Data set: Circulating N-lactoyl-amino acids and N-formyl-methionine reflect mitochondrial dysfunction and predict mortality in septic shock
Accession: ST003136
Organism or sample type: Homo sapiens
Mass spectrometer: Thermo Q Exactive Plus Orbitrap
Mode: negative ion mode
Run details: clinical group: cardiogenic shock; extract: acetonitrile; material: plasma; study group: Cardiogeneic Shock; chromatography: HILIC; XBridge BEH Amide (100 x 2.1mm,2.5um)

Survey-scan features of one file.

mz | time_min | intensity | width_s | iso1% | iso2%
374.815 | 6.57 | 5.2e4 | 5 | - | -
224.906 | 6.57 | 4.8e4 | 9 | - | -
106.059 | 6.57 | 2.4e4 | 13 | - | -
342.876 | 6.59 | 2.0e5 | 7 | - | -
86.025 | 6.59 | 1.3e5 | 32 | - | -
207.015 | 6.59 | 1.0e5 | 9 | - | -
276.847 | 6.59 | 9.3e4 | 6 | - | -
200.986 | 6.59 | 6.9e4 | 11 | - | -
424.880 | 6.59 | 6.8e4 | 7 | - | -
418.779 | 6.59 | 6.5e4 | 6 | - | -
288.950 | 6.59 | 4.7e4 | 6 | - | -
262.869 | 6.59 | 4.4e4 | 6 | - | -
566.811 | 6.59 | 3.0e4 | 6 | - | -
318.020 | 6.59 | 2.9e4 | 9 | - | -
296.038 | 6.61 | 6.0e5 | 10 | - | -
73.030 | 6.61 | 5.0e5 | 16 | - | -
342.998 | 6.61 | 3.9e5 | 5 | - | -
85.030 | 6.61 | 3.4e5 | 12 | - | -
282.948 | 6.61 | 2.9e5 | 10 | - | -
240.938 | 6.61 | 2.0e5 | 9 | - | -
322.941 | 6.61 | 1.2e5 | 9 | - | -
143.916 | 6.61 | 8.5e4 | 10 | - | -
118.918 | 6.61 | 8.5e4 | 11 | - | -
298.922 | 6.61 | 8.0e4 | 7 | - | -
454.984 | 6.61 | 8.0e4 | 9 | - | -
364.951 | 6.61 | 7.9e4 | 9 | - | -
306.909 | 6.61 | 6.6e4 | 7 | - | -
382.869 | 6.61 | 6.1e4 | 6 | - | -
298.034 | 6.61 | 5.7e4 | 10 | - | -
476.966 | 6.61 | 4.9e4 | 9 | - | -
99.926 | 6.61 | 4.7e4 | 15 | - | -
236.953 | 6.61 | 4.6e4 | 14 | - | -
404.944 | 6.61 | 4.4e4 | 7 | - | -
210.972 | 6.61 | 4.2e4 | 10 | - | -
82.954 | 6.61 | 4.0e4 | 15 | - | -
138.020 | 6.61 | 4.0e4 | 21 | - | -
256.912 | 6.61 | 3.5e4 | 7 | - | -
231.006 | 6.61 | 3.1e4 | 21 | - | -
98.949 | 6.61 | 2.6e4 | 14 | - | -
167.021 | 6.63 | 3.3e5 | 4 | - | -
147.030 | 6.63 | 2.7e5 | 6 | - | -
107.045 | 6.63 | 2.3e5 | 5 | - | -
195.051 | 6.63 | 2.1e5 | 5 | - | -
165.040 | 6.63 | 1.4e5 | 5 | - | -
117.929 | 6.63 | 1.3e5 | 5 | - | -
131.046 | 6.63 | 1.1e5 | 5 | - | -
175.025 | 6.63 | 8.7e4 | 5 | - | -
286.974 | 6.63 | 8.6e4 | 4 | - | -
156.001 | 6.63 | 4.0e4 | 18 | - | -
156.005 | 6.63 | 2.5e4 | 16 | - | -
391.009 | 6.65 | 3.9e5 | 8 | - | -
373.010 | 6.65 | 2.0e5 | 10 | - | -
157.087 | 6.65 | 5.4e4 | 22 | - | -
199.170 | 6.65 | 3.8e4 | 21 | - | -
135.045 | 6.65 | 3.3e4 | 21 | - | -
88.040 | 6.67 | 3.7e5 | 7 | - | -
405.028 | 6.67 | 2.7e5 | 10 | - | -
157.123 | 6.67 | 1.3e5 | 27 | - | -
636.085 | 6.69 | 2.2e5 | 7 | - | -
102.020 | 6.69 | 1.6e5 | 9 | - | -
160.025 | 6.69 | 1.5e5 | 23 | - | -
935.192 | 6.69 | 1.5e5 | 12 | - | -
157.098 | 6.71 | 4.3e5 | 7 | - | -
114.056 | 6.71 | 4.0e5 | 7 | - | -
86.025 | 6.71 | 3.5e5 | 9 | - | -
292.250 | 6.71 | 2.8e5 | 8 | - | -
87.032 | 6.71 | 2.4e5 | 5 | - | -
203.067 | 6.71 | 2.4e5 | 7 | - | -
426.998 | 6.71 | 2.2e5 | 7 | - | -
72.009 | 6.71 | 2.0e5 | 49 | - | -
73.023 | 6.71 | 1.8e5 | 7 | - | -
391.021 | 6.71 | 1.7e5 | 74 | - | -
123.545 | 6.71 | 1.6e5 | 7 | - | -
674.033 | 6.71 | 1.3e5 | 7 | - | -
71.161 | 6.71 | 1.2e5 | 9 | - | -
100.041 | 6.71 | 8.7e4 | 9 | - | -
203.104 | 6.73 | 5.6e5 | 6 | - | -
82.259 | 6.73 | 4.5e5 | 6 | - | -
659.569 | 6.73 | 4.3e5 | 5 | - | -
697.015 | 6.73 | 4.1e5 | 5 | - | -
77.298 | 6.73 | 3.7e5 | 7 | - | -
663.061 | 6.73 | 3.7e5 | 5 | - | -
337.021 | 6.73 | 3.6e5 | 6 | - | -
168.006 | 6.73 | 3.6e5 | 6 | - | -
244.001 | 6.73 | 3.4e5 | 5 | - | -
348.999 | 6.73 | 3.4e5 | 13 | - | -
681.050 | 6.73 | 3.4e5 | 9 | - | -
73.232 | 6.73 | 3.0e5 | 5 | - | -
166.510 | 6.73 | 3.0e5 | 6 | - | -
291.921 | 6.73 | 2.9e5 | 8 | - | -
174.041 | 6.73 | 2.8e5 | 7 | - | -
116.035 | 6.73 | 1.9e5 | 7 | - | -
173.057 | 6.73 | 1.8e5 | 6 | - | -
973.139 | 6.73 | 1.7e5 | 9 | - | -
311.019 | 6.73 | 1.7e5 | 7 | - | -
201.088 | 6.73 | 1.6e5 | 7 | - | -
330.042 | 6.73 | 1.5e5 | 5 | - | -
101.048 | 6.73 | 1.3e5 | 7 | - | -
125.987 | 6.73 | 1.2e5 | 6 | - | -
129.067 | 6.73 | 1.0e5 | 12 | - | -
369.060 | 6.75 | 4.8e5 | 9 | - | -
366.986 | 6.75 | 3.3e5 | 9 | - | -
169.976 | 6.75 | 3.3e5 | 6 | - | -
284.033 | 6.75 | 2.3e5 | 6 | - | -
397.079 | 6.75 | 2.1e5 | 10 | - | -
329.232 | 6.75 | 2.1e5 | 6 | - | -
291.925 | 6.75 | 1.7e5 | 8 | - | -
228.990 | 6.75 | 1.4e5 | 5 | - | -
215.010 | 6.75 | 1.2e5 | 328 | - | -
73.030 | 6.78 | 4.8e5 | 13 | - | -
85.005 | 6.78 | 4.1e5 | 12 | - | -
91.030 | 6.78 | 2.3e5 | 37 | - | -
352.997 | 6.78 | 1.0e5 | 9 | - | -
122.022 | 6.78 | 1.0e5 | 11 | - | -
390.054 | 6.78 | 8.7e4 | 5 | - | -
355.005 | 6.78 | 7.6e4 | 6 | - | -
405.028 | 6.80 | 6.4e4 | 5 | - | -
314.055 | 6.82 | 8.9e4 | 15 | - | -
143.021 | 6.82 | 8.5e4 | 49 | - | -
703.033 | 6.82 | 8.4e4 | 10 | 32 | -
118.041 | 6.82 | 6.8e4 | 271 | - | -
665.085 | 6.84 | 1.2e5 | 11 | - | -
127.001 | 6.84 | 9.6e4 | 76 | - | -
90.019 | 6.84 | 7.2e4 | 411 | - | -
122.033 | 6.84 | 3.7e4 | 45 | - | -
216.071 | 6.84 | 3.0e4 | 11 | - | -
237.007 | 6.84 | 2.6e4 | 7 | - | -
85.005 | 6.86 | 3.7e5 | 165 | - | -
111.009 | 6.86 | 3.4e5 | 6 | 7 | -
307.078 | 6.86 | 2.9e5 | 7 | 12 | -
290.916 | 6.86 | 1.9e5 | 8 | - | -
305.063 | 6.86 | 1.6e5 | 5 | - | -
158.989 | 6.86 | 5.9e4 | 74 | - | -
344.013 | 6.86 | 5.4e4 | 14 | - | -
348.000 | 6.86 | 4.7e4 | 10 | - | -
449.153 | 6.88 | 4.2e5 | 6 | 20 | -
433.015 | 6.88 | 2.5e5 | 22 | 17 | -
122.025 | 6.88 | 1.1e5 | 183 | - | -
205.035 | 6.88 | 9.2e4 | 13 | - | -
687.068 | 6.88 | 8.3e4 | 10 | 28 | -
627.139 | 6.88 | 7.8e4 | 11 | 29 | -
209.030 | 6.88 | 7.3e4 | 15 | - | -
649.121 | 6.88 | 7.0e4 | 10 | - | -
272.072 | 6.88 | 6.9e4 | 10 | - | -
368.986 | 6.88 | 5.4e4 | 21 | - | -
105.019 | 6.88 | 4.7e4 | 114 | - | -
411.033 | 6.88 | 4.3e4 | 11 | - | -
141.072 | 6.88 | 3.8e4 | 16 | - | -
80.012 | 6.88 | 3.5e4 | 73 | - | -
519.040 | 6.88 | 3.4e4 | 10 | - | -
157.994 | 6.88 | 3.2e4 | 87 | - | -
191.107 | 6.88 | 3.0e4 | 6 | - | -
172.025 | 6.88 | 2.9e4 | 5 | - | -
335.048 | 6.90 | 4.5e5 | 25 | 14 | -
190.036 | 6.90 | 3.5e5 | 12 | - | -
351.022 | 6.90 | 9.5e4 | 26 | - | -
74.025 | 6.90 | 8.8e4 | 109 | - | -
515.018 | 6.90 | 7.6e4 | 21 | - | -
725.016 | 6.90 | 6.0e4 | 11 | - | -
294.994 | 6.90 | 5.8e4 | 9 | - | -
709.050 | 6.90 | 4.9e4 | 12 | - | -
530.032 | 6.90 | 4.1e4 | 9 | - | -
344.205 | 6.90 | 4.0e4 | 11 | - | -
102.056 | 6.90 | 3.9e4 | 145 | - | -
401.069 | 6.90 | 3.6e4 | 7 | - | -
358.033 | 6.90 | 3.2e4 | 28 | - | -
658.068 | 6.90 | 3.1e4 | 12 | - | -
73.030 | 6.92 | 5.0e5 | 35 | - | -
129.019 | 6.92 | 2.9e5 | 54 | - | -
115.077 | 6.92 | 1.1e5 | 279 | - | -
261.073 | 6.92 | 8.1e4 | 14 | - | -
448.990 | 6.92 | 7.8e4 | 20 | - | -
112.041 | 6.92 | 6.1e4 | 357 | - | -
236.988 | 6.92 | 5.4e4 | 11 | - | -
280.043 | 6.92 | 5.0e4 | 9 | - | -
392.132 | 6.92 | 5.0e4 | 5 | - | -
141.011 | 6.92 | 4.9e4 | 13 | - | -
343.784 | 6.92 | 4.7e4 | 12 | - | -
137.996 | 6.92 | 3.7e4 | 69 | - | -
473.008 | 6.92 | 3.5e4 | 21 | - | -
671.103 | 6.92 | 3.2e4 | 12 | - | -
111.009 | 6.94 | 4.5e5 | 9 | 6 | -
145.014 | 6.94 | 1.1e5 | 25 | - | -
373.003 | 6.94 | 1.0e5 | 33 | - | -
118.942 | 6.94 | 6.6e4 | 73 | - | -
240.007 | 6.94 | 5.6e4 | 12 | - | -
335.158 | 6.94 | 3.3e4 | 5 | - | -
175.025 | 6.94 | 3.0e4 | 16 | - | -
86.001 | 6.94 | 3.0e4 | 14 | - | -
365.988 | 6.94 | 2.6e4 | 45 | - | -
439.033 | 6.96 | 1.3e5 | 32 | - | -
71.014 | 6.96 | 1.0e5 | 180 | - | -
137.036 | 6.96 | 9.2e4 | 33 | - | -
103.004 | 6.96 | 8.0e4 | 147 | - | -
293.135 | 6.96 | 6.2e4 | 10 | - | -
300.004 | 6.96 | 6.1e4 | 12 | - | -
141.023 | 6.96 | 5.4e4 | 52 | - | -
223.083 | 6.96 | 4.9e4 | 107 | - | -
521.035 | 6.96 | 4.4e4 | 28 | - | -
227.087 | 6.96 | 3.4e4 | 98 | - | -
